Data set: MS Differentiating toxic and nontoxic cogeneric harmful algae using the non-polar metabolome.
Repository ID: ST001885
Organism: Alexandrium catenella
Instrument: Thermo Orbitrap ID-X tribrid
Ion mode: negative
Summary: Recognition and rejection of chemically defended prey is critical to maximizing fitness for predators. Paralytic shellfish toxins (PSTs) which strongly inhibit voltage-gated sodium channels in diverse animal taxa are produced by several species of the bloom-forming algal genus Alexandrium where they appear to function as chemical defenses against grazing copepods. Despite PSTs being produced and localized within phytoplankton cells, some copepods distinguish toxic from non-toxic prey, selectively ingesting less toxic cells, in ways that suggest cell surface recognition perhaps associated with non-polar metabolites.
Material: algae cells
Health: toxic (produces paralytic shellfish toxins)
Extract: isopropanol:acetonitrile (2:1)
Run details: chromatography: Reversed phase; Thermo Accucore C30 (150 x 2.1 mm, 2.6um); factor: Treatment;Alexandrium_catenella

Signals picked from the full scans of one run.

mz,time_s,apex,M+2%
737.594,398,3.4e5,-
1039.602,398,2.7e5,-
859.667,398,1.7e5,-
1044.601,398,1.6e5,-
1029.726,398,1.6e5,-
1029.773,398,1.5e5,-
159.975,398,1.3e5,-
854.673,398,1.1e5,-
1080.763,398,1.1e5,-
515.016,398,1.1e5,-
447.027,398,9.8e4,-
401.005,398,9.3e4,-
1310.921,398,9.2e4,-
1025.587,398,9.1e4,-
1052.492,398,8.9e4,-
1093.779,398,8.8e4,-
1344.880,398,8.7e4,-
1067.763,398,4.8e5,-
930.705,398,3.1e5,-
1243.732,398,3.1e5,32
979.729,398,2.5e5,-
700.610,398,1.7e5,-
467.448,398,1.7e5,-
945.647,398,1.7e5,-
969.524,398,1.1e5,-
1231.823,398,1.1e5,-
1169.792,398,8.6e4,-
318.982,398,8.6e4,-
1269.826,399,3.6e5,-
1372.763,399,2.7e5,-
897.539,399,2.6e5,-
1197.526,399,2.0e5,-
170.833,399,1.6e5,-
1023.715,399,1.5e5,-
1025.731,399,1.3e5,-
368.999,399,1.1e5,-
713.557,399,1.0e5,-
1027.727,399,1.0e5,-
1149.762,399,9.4e4,-
1100.750,399,4.0e5,-
695.547,399,3.6e5,-
1005.597,399,2.2e5,-
1014.734,399,2.1e5,-
674.886,399,2.0e5,-
860.671,399,1.4e5,-
1281.832,399,1.2e5,-
1437.887,399,1.1e5,-
1192.862,399,1.1e5,-
771.614,399,1.0e5,-
1037.623,399,1.0e5,-
689.682,399,9.0e4,-
828.676,399,8.7e4,-
1073.731,400,4.2e5,-
1256.809,400,3.3e5,31
825.662,400,2.7e5,-
1079.716,400,2.6e5,-
1028.606,400,2.4e5,-
879.492,400,2.4e5,-
721.563,400,1.3e5,-
1719.976,400,1.2e5,-
1268.841,400,1.0e5,-
948.666,400,1.0e5,-
1079.760,400,1.0e5,-
1078.711,400,4.8e5,21
195.811,400,2.1e5,-
199.805,400,1.7e5,-
987.715,400,1.7e5,-
173.436,400,1.6e5,-
997.735,400,1.3e5,-
449.007,400,9.8e4,-
197.808,401,2.8e5,-
1151.778,401,1.5e5,-
451.002,401,9.2e4,-
1163.753,401,8.8e4,-
577.031,401,8.7e4,-
1049.731,401,2.0e5,-
350.988,401,9.2e4,-
1469.368,402,4.7e5,-
1039.746,402,4.2e5,27
975.682,402,4.2e5,-
1097.788,402,1.7e5,-
1123.805,402,1.4e5,-
1476.829,402,1.2e5,-
531.011,402,9.5e4,-
961.714,402,9.1e4,-
1065.763,403,3.4e5,-
997.757,403,2.1e5,-
1987.434,403,1.5e5,103
1023.773,403,2.5e5,-
1093.778,403,9.5e4,-
995.720,404,4.6e5,-
946.692,404,3.3e5,34
971.719,404,1.5e5,-
1031.789,404,1.3e5,-
1937.433,404,1.0e5,-
435.007,404,1.0e5,-
497.025,404,9.2e4,-
1021.736,404,3.6e5,25
1047.752,404,2.0e5,-
1045.532,405,3.9e5,46
998.739,405,2.2e5,-
997.735,405,1.9e5,-
967.724,405,1.7e5,-
1103.743,405,1.4e5,-
627.560,405,1.1e5,-
1003.713,405,3.9e5,-
903.636,405,2.8e5,20
856.689,405,2.0e5,-
901.549,406,3.6e5,21
720.371,406,3.1e5,-
1396.871,406,1.1e5,-
551.034,406,1.1e5,-
483.009,406,1.0e5,-
1092.696,406,1.0e5,-
1030.731,406,9.7e4,-
861.683,406,2.8e5,-
1143.734,406,9.9e4,-
1210.857,406,9.8e4,-
1359.878,407,5.6e5,41
173.436,407,9.3e4,-
1011.571,408,5.4e5,-
1543.386,408,3.2e5,-
959.641,408,2.1e5,-
811.464,408,1.7e5,-
939.715,408,1.5e5,-
966.734,408,1.5e5,-
816.563,408,1.2e5,-
765.483,408,1.0e5,-
714.625,408,9.5e4,-
844.595,408,3.0e5,15
1001.709,408,2.5e5,-
1045.805,408,1.4e5,-
1234.910,408,1.1e5,-
959.740,409,1.4e5,-
975.715,409,1.0e5,-
1193.750,409,4.7e5,35
1026.754,409,2.2e5,-
747.724,409,1.2e5,-
958.737,409,1.2e5,-
965.731,410,2.5e5,-
1157.752,410,1.1e5,-
925.571,410,9.5e4,-
399.009,410,8.9e4,-
1013.731,410,2.7e5,-
947.720,410,2.3e5,-
921.704,410,1.7e5,-
1020.608,410,1.5e5,-
1625.101,410,1.5e5,57
1234.857,410,1.5e5,89
991.746,410,1.4e5,-
1219.765,410,1.2e5,-
815.575,410,1.1e5,-
1058.807,410,9.7e4,-
453.432,410,9.4e4,-
531.027,410,9.0e4,-
1007.741,410,8.8e4,-
684.547,411,4.8e5,-
717.713,411,3.6e5,-
231.932,411,2.7e5,-
1372.910,411,1.8e5,-
977.709,411,1.3e5,-
1093.718,411,1.3e5,-
467.448,411,1.1e5,-
481.463,411,1.1e5,-
551.542,411,9.5e4,-
523.511,411,9.4e4,-
1071.821,411,9.1e4,-
1119.734,411,1.6e5,-
711.559,411,1.6e5,-
509.495,411,1.5e5,-
1183.768,411,1.3e5,-
765.625,411,1.2e5,-
1197.825,411,1.2e5,-
173.436,411,1.1e5,-
1098.793,411,9.3e4,-
805.657,411,8.8e4,-
1177.793,412,5.7e5,31
607.578,412,3.7e5,-
1617.404,412,3.2e5,-
917.652,412,2.8e5,-
1220.893,412,2.8e5,32
1171.732,412,1.8e5,-
882.705,412,1.8e5,-
1418.936,412,8.9e4,-
1129.760,413,3.3e5,-
926.723,413,1.4e5,-
1191.783,413,1.4e5,-
463.023,413,8.9e4,-
1053.741,413,5.0e5,48
1222.858,413,3.4e5,31
1153.793,413,1.6e5,-
1077.762,414,4.9e5,-
1003.713,414,3.6e5,18
1006.757,414,1.9e5,-
931.668,414,1.8e5,-
1106.789,414,1.5e5,-
754.657,415,1.3e5,-
1103.778,415,1.2e5,-
853.693,415,1.4e5,-
1278.844,415,1.3e5,-
405.071,415,1.1e5,-
915.730,415,9.0e4,-
905.725,415,8.8e4,-
728.641,416,4.3e5,-
1692.425,416,2.5e5,-
869.559,416,2.3e5,-
1051.804,416,1.9e5,-
1059.820,416,1.2e5,-
1304.860,416,2.4e5,-
1435.853,416,1.5e5,41
1691.425,416,1.4e5,-
159.975,416,1.1e5,-
368.999,416,8.6e4,-
927.694,417,2.9e5,-
1032.736,417,1.8e5,-
1417.933,417,1.0e5,-
1031.744,417,1.0e5,-
1011.571,418,2.5e5,-
391.001,418,1.6e5,-
495.479,418,1.5e5,-
1190.866,418,1.2e5,-
884.720,418,2.8e5,-
294.179,418,9.9e4,-
337.029,418,9.6e4,-
593.082,419,1.2e5,-
1314.992,419,9.9e4,-
248.961,419,2.1e5,-
1003.746,419,1.1e5,-
1073.836,420,1.5e5,-
1431.949,420,1.3e5,-
437.023,420,1.2e5,-
767.598,420,3.7e5,-
1765.444,420,1.3e5,-
889.714,420,8.6e4,-
1537.901,421,2.0e5,63
1054.785,421,1.6e5,-
1029.762,421,1.2e5,-
944.736,421,9.8e4,-
565.047,421,8.7e4,-
993.762,421,4.2e5,23
919.668,421,2.4e5,-
665.620,421,2.1e5,-
967.746,421,1.7e5,-
789.771,421,1.3e5,-
1052.808,421,1.2e5,-
1121.750,422,1.7e5,25
981.741,422,1.4e5,-
712.646,422,9.5e4,-
1185.784,423,2.4e5,36
1244.951,423,1.5e5,32
1379.896,423,5.4e5,41
945.683,423,3.0e5,22
748.403,423,2.2e5,-
1147.766,424,5.3e5,31
975.751,424,1.6e5,-
1696.151,424,1.4e5,56
1437.870,424,1.2e5,-
1197.899,424,9.4e4,-
1231.841,424,2.8e5,49
1173.781,424,1.2e5,-
1839.462,424,1.1e5,-
1273.812,424,9.0e4,-
831.636,425,2.2e5,-
759.760,425,2.1e5,-
953.731,425,1.9e5,-
954.754,425,1.3e5,-
1596.119,426,5.0e5,55
958.751,426,3.0e5,25
1290.935,426,1.4e5,-
1215.888,426,1.4e5,-
979.746,426,3.0e5,26
1259.851,426,1.2e5,46
713.575,427,5.0e5,-
293.176,427,4.1e5,-
712.578,427,1.3e5,-
173.435,427,9.0e4,-
609.594,428,3.6e5,-
1108.791,428,1.0e5,-
300.102,428,9.5e4,-
907.725,428,1.4e5,-
1060.804,428,1.4e5,-
1343.024,428,1.0e5,41
1913.481,429,9.0e4,-
1037.780,429,3.7e5,32
1060.768,429,1.2e5,-
180.973,430,1.5e5,-
479.091,430,1.2e5,-
913.657,430,2.4e5,31
257.052,430,1.4e5,-
1011.571,431,2.1e5,-
955.725,431,2.8e5,-
1381.912,432,1.9e5,-
1007.756,433,3.5e5,29
593.082,433,1.1e5,-
158.975,434,2.9e5,-
1041.720,434,1.1e5,-
922.402,434,3.8e5,-
1465.900,434,3.1e5,46
958.751,434,1.6e5,-
1431.928,435,1.4e5,-
1386.943,436,1.0e5,-
1360.920,437,1.8e5,-
1433.943,438,4.2e5,46
1423.098,439,9.2e4,40
1139.799,439,2.0e5,26
1068.739,439,1.0e5,-
801.807,439,1.0e5,-
1383.928,440,5.4e5,46
776.434,440,1.2e5,-
1062.820,441,4.6e5,32
1371.055,441,1.1e5,46
248.961,442,3.8e5,-
935.757,442,1.3e5,-
1409.944,443,2.0e5,56
316.948,443,8.9e4,-
1570.078,443,2.2e5,58
1039.796,443,1.2e5,-
1187.852,444,9.7e4,47
1213.867,444,1.8e5,32
1688.118,444,1.2e5,52
1407.962,445,1.0e5,-
1570.983,445,1.0e5,-
967.704,446,2.4e5,28
231.932,447,1.5e5,-
1588.085,449,1.9e5,68
1474.039,449,8.7e4,54
1411.959,450,3.6e5,54
1569.980,450,1.0e5,-
1453.931,450,2.9e5,47
1479.088,450,9.7e4,44
880.741,451,1.1e5,-
1635.167,452,9.3e4,74
1488.054,453,2.3e5,49
158.975,453,1.7e5,-
950.433,453,1.6e5,-
1598.109,455,1.8e5,55
867.672,456,9.3e4,-
1399.966,456,1.6e5,30
1435.993,459,2.4e5,46
995.735,459,1.7e5,-
969.720,460,1.1e5,-
1616.117,462,4.1e5,66
1502.070,462,1.6e5,54
1439.991,463,9.0e4,54
995.735,465,2.9e5,26
1021.751,466,1.8e5,-
1516.085,468,1.2e5,56
844.595,470,1.7e5,-
1011.571,470,9.7e4,-
1427.998,470,4.4e5,45
368.999,471,8.7e4,-
593.082,472,1.0e5,-
437.043,473,1.1e5,-
303.057,474,1.0e5,-
921.719,475,3.6e5,20
257.052,476,3.0e5,-
895.704,476,1.3e5,-
747.609,478,4.7e5,24
363.024,478,9.0e4,-
1390.008,481,2.0e5,41
601.029,481,1.2e5,-
593.082,482,1.1e5,-
1227.861,484,1.3e5,39
387.026,484,1.3e5,-
368.999,484,9.4e4,-
383.014,484,8.9e4,-
317.018,486,9.7e4,-
1456.029,487,3.4e5,47
351.008,487,8.6e4,-
483.009,489,1.1e5,-
533.043,489,9.5e4,-
501.036,489,1.1e5,-
844.595,490,1.6e5,-
1075.798,490,1.0e5,-
351.008,491,8.8e4,-
259.002,492,1.5e5,-
384.935,492,1.2e5,-
415.021,492,1.0e5,-
351.008,493,9.0e4,-
300.098,494,1.1e5,-
975.766,496,1.2e5,27
949.751,497,3.6e5,25
923.735,498,9.7e4,-
194.989,500,9.8e4,-
273.017,501,1.1e5,-
401.005,501,9.1e4,-
316.948,503,2.7e5,-
158.975,503,8.6e4,-
384.935,503,1.6e5,-
487.020,503,1.6e5,-
452.923,503,1.4e5,-
465.018,503,1.1e5,-
593.082,504,9.4e4,-
383.014,505,9.0e4,-
359.065,506,1.1e5,-
368.999,506,8.7e4,-
551.034,506,1.0e5,-
875.735,508,2.8e5,18
849.719,508,1.2e5,-
844.595,510,2.0e5,-
